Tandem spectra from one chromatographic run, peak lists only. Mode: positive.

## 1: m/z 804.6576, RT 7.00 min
strong (>30%): 746.6022
medium (5-30%): 184.0729 804.6525
weak (<5%): 663.5676

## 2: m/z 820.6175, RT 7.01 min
strong (>30%): 762.5979 820.6125
medium (5-30%): 184.0728 679.5634
weak (<5%): 635.5876 817.9880

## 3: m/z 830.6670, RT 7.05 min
strong (>30%): 772.6179
medium (5-30%): 184.0722 830.6656
weak (<5%): 645.5947

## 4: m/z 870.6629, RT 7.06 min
strong (>30%): 685.6041 812.6134
medium (5-30%): 184.0736 729.5818
weak (<5%): 683.6082 684.5944 810.5275

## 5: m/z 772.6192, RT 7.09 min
strong (>30%): 184.0722 631.5531
medium (5-30%): 629.5471 630.5506
weak (<5%): 770.1331

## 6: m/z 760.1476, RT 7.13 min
strong (>30%): 184.0721
weak (<5%): 618.5408 618.5635 619.5209 619.5507 741.6136 758.1768

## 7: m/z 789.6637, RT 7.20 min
strong (>30%): 184.0723 185.0749
medium (5-30%): 125.0000 787.0884
weak (<5%): 86.0977 524.3703 525.3699

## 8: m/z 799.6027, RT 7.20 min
strong (>30%): 184.0730 658.5720 788.6155
medium (5-30%): 185.0759 627.5280 657.5662 751.5148
weak (<5%): 656.5705 789.6285

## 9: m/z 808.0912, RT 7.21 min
strong (>30%): 808.0889
medium (5-30%): 504.3384 506.3538 579.5419 667.5485 788.6101 789.6169
weak (<5%): 184.0728 505.3533 507.3533 579.5116 605.5591 606.5483 665.9532 720.5446 720.5675 782.5825

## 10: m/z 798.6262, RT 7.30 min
strong (>30%): 657.5688 798.6165
medium (5-30%): 184.0723 655.5628 656.5674
weak (<5%): 796.0662

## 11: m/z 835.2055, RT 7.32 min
strong (>30%): 835.2169
medium (5-30%): 355.0702 356.0703 371.0984 372.1029 606.5627 776.6098 777.6190
weak (<5%): 184.0725 223.0646 281.0525 282.0578 341.0156 342.0157 429.0813 430.0832 445.1198 446.1064 446.1288 605.5559 607.5508 618.6017 747.5604 747.5927 775.5801 777.5923 792.4973 817.6066

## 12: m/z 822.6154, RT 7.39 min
strong (>30%): 184.0733 681.5808
weak (<5%): 554.3586

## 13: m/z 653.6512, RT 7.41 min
strong (>30%): 653.6495
medium (5-30%): 88.1137 264.2670 548.5364 566.5475
weak (<5%): 518.5100 530.5277 549.5275

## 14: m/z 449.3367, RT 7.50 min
strong (>30%): 59.0641 449.3314

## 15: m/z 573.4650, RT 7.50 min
strong (>30%): 538.4877
medium (5-30%): 285.2386 286.2462 299.2563 300.2580 313.2703 314.2743 327.2958 328.2983 556.4211 573.4581
weak (<5%): 59.0647 109.1039 240.2391 314.2942 328.2795 537.4702 556.3961 556.4987

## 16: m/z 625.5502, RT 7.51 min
strong (>30%): 496.2709 552.3246 608.3879 608.4106
medium (5-30%): 59.0615 440.1959 440.2125 495.2651 495.2831 551.3386 608.3576 608.5247

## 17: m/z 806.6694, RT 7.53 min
strong (>30%): 390.2728 417.3343 663.4519 665.5814 748.6172
medium (5-30%): 143.1533 144.1556 363.2857 391.3163 444.3196 540.3396 607.3853
weak (<5%): 143.1175 144.1381 184.0722 292.2953 305.2848 389.3051 416.2864 464.3090 705.5533 746.4426 746.4881 788.5931

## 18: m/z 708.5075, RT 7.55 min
strong (>30%): 663.4500 708.5076
medium (5-30%): 495.2645 551.3278 567.5569 607.3878
weak (<5%): 439.2036 565.5488 566.5491

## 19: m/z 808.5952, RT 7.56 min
strong (>30%): 808.5945
medium (5-30%): 146.1541 628.6006 667.5922 790.6533
weak (<5%): 145.0957 184.0711 262.2491 264.2621 390.2738 390.3088 391.2809 417.3192 417.3393 418.3380 419.3065 419.3399 607.3741 609.4010 610.5897 639.5500 646.6010 663.4518 664.4528 665.4579 666.5913 749.4941 750.6295

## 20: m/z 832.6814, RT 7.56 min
strong (>30%): 774.6337
medium (5-30%): 184.0721 832.6849
weak (<5%): 170.1285

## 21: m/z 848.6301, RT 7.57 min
strong (>30%): 184.0732 707.5947 790.6257
medium (5-30%): 663.6166
weak (<5%): 421.3705 662.6110 789.5723 789.6643

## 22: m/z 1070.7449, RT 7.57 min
strong (>30%): 663.4512
medium (5-30%): 607.3923 680.4758 1070.7527
weak (<5%): 495.2605 551.3286

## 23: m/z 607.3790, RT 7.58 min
strong (>30%): 495.2633 551.3290 607.3857
medium (5-30%): 383.1379 439.2037
weak (<5%): 327.0749 391.3082 493.6959

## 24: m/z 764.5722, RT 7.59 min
strong (>30%): 764.5679
medium (5-30%): 102.1288 663.4509
weak (<5%): 101.1069 184.0740 185.0757 495.2605 551.3255 565.5594 579.5358 607.3937 663.4999 706.5356 706.5618

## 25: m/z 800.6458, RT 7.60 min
strong (>30%): 800.6450
medium (5-30%): 184.0723 659.5840
weak (<5%): 657.5754 658.5809

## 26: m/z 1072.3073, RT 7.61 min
strong (>30%): 1072.2914
medium (5-30%): 355.0699 371.0979 429.0840 445.1187 1037.2573
weak (<5%): 221.0829 223.0600 281.0524 297.0807 341.0155 503.1136 519.1176 664.4392 799.1697 1021.2314 1037.2897

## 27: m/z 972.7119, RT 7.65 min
strong (>30%): 565.5646 630.6160 954.7160
medium (5-30%): 264.2647 612.6049 648.6273 955.8492 955.8917
weak (<5%): 184.0715 282.2735 612.5854 614.6169 626.5855 630.6854 787.6583 792.6684 810.6622 810.7072 812.5879 865.6091 912.6614 914.6755 951.6683 955.6794

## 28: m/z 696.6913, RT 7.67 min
strong (>30%): 132.1379 581.5388 696.6912
weak (<5%): 59.0632 86.0976 132.1105 565.5787 579.5364 580.5322 598.4764 679.4125 679.6088

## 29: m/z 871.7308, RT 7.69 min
strong (>30%): 813.6801
medium (5-30%): 184.0723 686.6121 871.7283
weak (<5%): 811.6472

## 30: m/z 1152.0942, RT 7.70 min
strong (>30%): 587.5458 1152.0957
weak (<5%): 515.4083 533.4439 571.5815 636.5647 641.4955 641.5155 835.6686 836.6176 836.6653 840.6169

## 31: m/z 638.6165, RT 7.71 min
strong (>30%): 603.5222 621.5318 638.6204
medium (5-30%): 313.2698 314.2755 315.2779 364.2908 365.2934 523.4673 565.5675
weak (<5%): 59.0656 74.0990 88.1097 161.1241 263.1620 271.2621 286.2515 290.2535 291.2612 311.3116 339.2771 340.3062 341.2997 345.2775 346.2814 363.2901 620.5378 620.5952

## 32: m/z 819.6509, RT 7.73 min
strong (>30%): 819.6543
medium (5-30%): 184.0734 634.5778 761.5885
weak (<5%): 185.0760 186.0755 591.5609 633.5721 633.5864 634.6038 732.5745 760.5859 760.6216 802.5396

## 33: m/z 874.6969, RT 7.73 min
strong (>30%): 816.6463 874.6840
medium (5-30%): 184.0724
weak (<5%): 689.6379 815.5782

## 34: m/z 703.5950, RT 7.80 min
strong (>30%): 703.5918
medium (5-30%): 59.0632
weak (<5%): 184.0726 340.2866 447.3804 626.5636 627.5727 644.5909 645.6036

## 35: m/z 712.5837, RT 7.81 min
strong (>30%): 712.5933
medium (5-30%): 339.2853 413.3112 439.3393 467.3702 523.4692 677.5524 695.5640
weak (<5%): 133.1006 145.1006 155.1064 185.1304 199.1499 201.1624 241.1799 257.1846 285.2216 313.2533 321.2574 341.2806 365.3015 387.2938 391.3234 413.2990 537.4825 591.4958 652.5074 695.5248

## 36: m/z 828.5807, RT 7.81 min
strong (>30%): 184.0718 793.6671 811.6809 828.5797
medium (5-30%): 185.0799 264.2657 630.6116 631.6184 768.5129 785.5357 810.6738
weak (<5%): 265.2714 481.3885 613.6143 643.5586 648.6017 687.5476 687.5812 705.5581 741.4474 766.6301 770.5880 785.5643

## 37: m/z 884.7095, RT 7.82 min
strong (>30%): 826.6633 884.7104
medium (5-30%): 184.0712 767.6485 783.6103 785.6604 793.6733
weak (<5%): 59.0627 264.2635 490.3684 587.5895 604.5972 605.5815 605.6075 623.6095 630.6216 631.6235 699.6119 767.6826 782.6003 792.6633 811.6685 811.7038 821.5286 821.5646 824.5513 824.5708 824.6272

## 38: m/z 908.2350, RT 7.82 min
strong (>30%): 908.2376
medium (5-30%): 341.0194 355.0704 371.0948 445.1192 490.3530
weak (<5%): 223.0615 237.9861 267.0054 281.0547 297.0764 340.9999 429.0917 430.3317 503.0979 519.1138 519.1604 631.5547 783.3231 806.6442 813.3685 826.6113 848.4484 848.5932 848.6211

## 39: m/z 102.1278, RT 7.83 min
strong (>30%): 60.0484 102.1291
medium (5-30%): 58.0689 60.0847 74.0991
weak (<5%): 57.0783 59.8972 61.0705 72.0835 84.0832

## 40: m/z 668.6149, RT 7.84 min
strong (>30%): 385.2737 668.6077
medium (5-30%): 100.1131 651.5269
weak (<5%): 266.2807 650.6429

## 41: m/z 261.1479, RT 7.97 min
strong (>30%): 98.9761 99.9797 140.0009
medium (5-30%): 54.9903 109.1001 140.9583 140.9977 141.0088 159.0036 159.0289 159.0350 159.9988 160.0347 178.0077 201.0274 201.0531 226.1390 226.1729 244.1149
weak (<5%): 85.0620 97.0640

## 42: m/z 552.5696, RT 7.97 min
strong (>30%): 552.5662
medium (5-30%): 264.2668 268.2984 284.2938 534.5239 534.5522
weak (<5%): 282.2687 286.3122 535.4672 535.5162 535.5423 550.8081

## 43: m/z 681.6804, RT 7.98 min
strong (>30%): 664.4502 681.6764
medium (5-30%): 59.0658 88.1130 496.2659 551.3231 552.3250 576.5731 608.3935
weak (<5%): 60.0649 264.2605 383.1385 440.1911 495.2621 558.5537 566.5286 594.5670 594.5927 607.3871 663.4488 663.6219

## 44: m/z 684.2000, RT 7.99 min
strong (>30%): 684.1973
medium (5-30%): 341.0160 355.0678 429.0865
weak (<5%): 73.0477 147.0651 207.0297 221.0828 266.9962 281.0489 295.1006 324.9854 400.9819 415.0360 445.1186 475.0013 489.0473

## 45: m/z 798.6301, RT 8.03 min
strong (>30%): 798.6297
medium (5-30%): 391.2834 618.6149 739.5615 780.6716
weak (<5%): 149.0237 184.0727 252.2659 264.2639 278.2896 393.3004 408.3136 588.5974 593.5824 600.6014 615.5577 636.6296 657.5706 657.5984 657.6260 667.5128

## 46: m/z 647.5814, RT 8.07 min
strong (>30%): 629.6022
medium (5-30%): 262.2506 263.2543 264.2671 265.2702 611.5916
weak (<5%): 252.2682 280.2617 282.2782 283.2803 599.5925

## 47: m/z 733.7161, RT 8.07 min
strong (>30%): 733.7120
medium (5-30%): 88.1133 313.2711 314.2759 342.3062 420.3207 421.3259 592.5698 628.5960 646.6110
weak (<5%): 184.0715 185.0720 262.2495 264.2654 272.1086 285.2442 286.2461 336.3301 341.3042 364.2516 369.3307 370.3411 392.2888 393.2932 437.2783 591.5698 610.5951 715.5686

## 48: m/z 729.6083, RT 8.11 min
strong (>30%): 729.6099
medium (5-30%): 596.5800 670.4481 711.5553
weak (<5%): 59.0681 340.2930 614.5427 628.6038 694.4519

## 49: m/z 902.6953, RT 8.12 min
strong (>30%): 844.6735 902.6962
medium (5-30%): 184.0724 815.6959
weak (<5%): 717.6639 761.6433 843.6221

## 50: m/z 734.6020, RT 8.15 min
strong (>30%): 593.5812
medium (5-30%): 88.1146 184.0718 617.5971 629.6030
weak (<5%): 314.2721 616.6000 635.6161 675.6711 676.6580 676.6780

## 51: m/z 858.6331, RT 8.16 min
strong (>30%): 858.6284
medium (5-30%): 385.2709 474.3676 717.6078
weak (<5%): 376.3952 389.3706 508.2797 798.5626 815.5891 837.6602 840.6290

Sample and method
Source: Homo sapiens
Material: cultured cells
Strain: GSC 8-11
Genotype: scrambled shRNA control
Data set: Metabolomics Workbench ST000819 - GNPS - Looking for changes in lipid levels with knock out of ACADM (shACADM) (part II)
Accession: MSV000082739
